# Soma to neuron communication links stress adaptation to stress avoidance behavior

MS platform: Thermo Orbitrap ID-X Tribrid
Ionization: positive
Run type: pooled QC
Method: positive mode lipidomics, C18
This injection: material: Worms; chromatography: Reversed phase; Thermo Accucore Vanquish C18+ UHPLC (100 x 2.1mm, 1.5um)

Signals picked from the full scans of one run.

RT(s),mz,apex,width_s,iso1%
1277,834.791,3.5e5,15,-
1277,1038.940,3.4e5,12,-
1279,968.864,1.1e6,12,87
1279,980.860,8.9e5,8,65
1279,688.520,2.7e5,12,-
1279,394.353,1.5e5,17,-
1281,872.806,1.4e6,6,67
1281,886.822,1.1e6,11,75
1281,904.773,6.2e5,12,-
1281,921.787,4.4e5,9,-
1281,909.787,4.0e5,9,66
1281,980.888,3.4e5,11,-
1281,846.790,3.1e5,6,58
1281,527.435,2.5e5,130,-
1281,970.914,1.8e5,11,-
1282,898.822,6.2e5,8,73
1284,848.806,1.2e6,8,61
1284,912.838,5.8e5,11,70
1284,1040.957,5.1e5,6,53
1284,924.837,3.8e5,11,53
1284,257.168,3.5e5,298,-
1284,822.791,1.9e5,9,63
1284,617.550,1.9e5,14,-
1285,867.817,1.8e6,18,42
1285,982.879,9.7e5,12,71
1285,764.574,6.9e5,109,-
1287,994.880,6.0e5,8,93
1287,952.917,2.3e5,9,-
1287,266.244,2.1e5,11,-
1287,502.316,2.0e5,49,-
1287,315.231,1.6e5,50,-
1288,860.806,1.3e6,9,54
1288,836.806,8.6e5,6,56
1288,924.807,2.0e5,8,-
1288,923.802,1.7e5,11,-
1290,914.853,1.5e6,8,72
1290,958.915,1.1e6,8,68
1290,882.839,5.4e5,9,23
1290,589.519,3.1e5,6,34
1290,949.819,1.6e5,6,-
1291,850.822,1.6e6,8,58
1291,972.930,9.2e5,9,65
1291,926.853,5.1e5,14,57
1291,584.473,3.3e5,314,48
1291,979.940,2.8e5,17,-
1291,1008.893,2.7e5,8,71
1291,941.872,2.0e5,9,-
1291,940.869,1.7e5,9,-
1291,1054.974,1.6e5,9,87
1293,1042.973,1.2e6,9,74
1293,928.868,9.7e5,14,61
1293,996.894,7.4e5,9,62
1293,482.405,6.6e5,276,-
1293,570.457,5.9e5,320,-
1293,512.415,4.1e5,293,-
1293,658.510,3.8e5,319,39
1293,1010.910,3.6e5,14,63
1293,577.555,3.1e5,8,-
1293,452.394,2.6e5,128,-
1293,912.808,1.9e5,8,-
1294,895.852,1.7e6,8,33
1294,526.431,6.3e5,415,-
1294,986.946,4.8e5,12,62
1294,496.421,3.8e5,339,32
1294,937.819,3.1e5,8,-
1294,938.823,3.0e5,8,-
1296,468.389,4.7e5,81,-
1296,1022.910,4.7e5,6,54
1296,591.571,2.0e5,8,-
1296,746.562,1.7e5,317,-
1296,432.332,1.6e5,132,-
1297,951.835,5.4e5,6,55
1297,1056.988,4.6e5,9,59
1297,556.442,3.8e5,305,-
1297,935.917,3.4e5,9,-
1297,702.536,2.6e5,311,-
1297,895.809,1.7e5,8,55
1297,925.818,1.6e5,12,83
1299,998.910,1.1e6,12,82
1299,944.900,6.7e5,9,-
1299,942.884,5.1e5,8,77
1299,464.373,5.0e5,288,-
1299,1036.926,4.4e5,6,79
1299,460.363,4.0e5,301,29
1299,600.468,3.3e5,339,-
1299,910.870,3.1e5,11,26
1299,385.346,2.7e5,303,-
1299,1000.962,2.5e5,8,71
1299,383.331,2.2e5,313,-
1299,571.461,2.0e5,308,-
1299,483.408,1.9e5,163,-
1299,949.932,1.8e5,11,-
1300,1005.960,1.2e6,14,36
1300,879.857,1.1e6,9,33
1300,939.835,2.6e5,6,74
1300,1050.942,2.2e5,12,-
1300,672.525,2.0e5,321,-
1300,957.901,1.9e5,11,-
1300,1467.254,1.5e5,11,69
1300,956.900,1.5e5,20,-
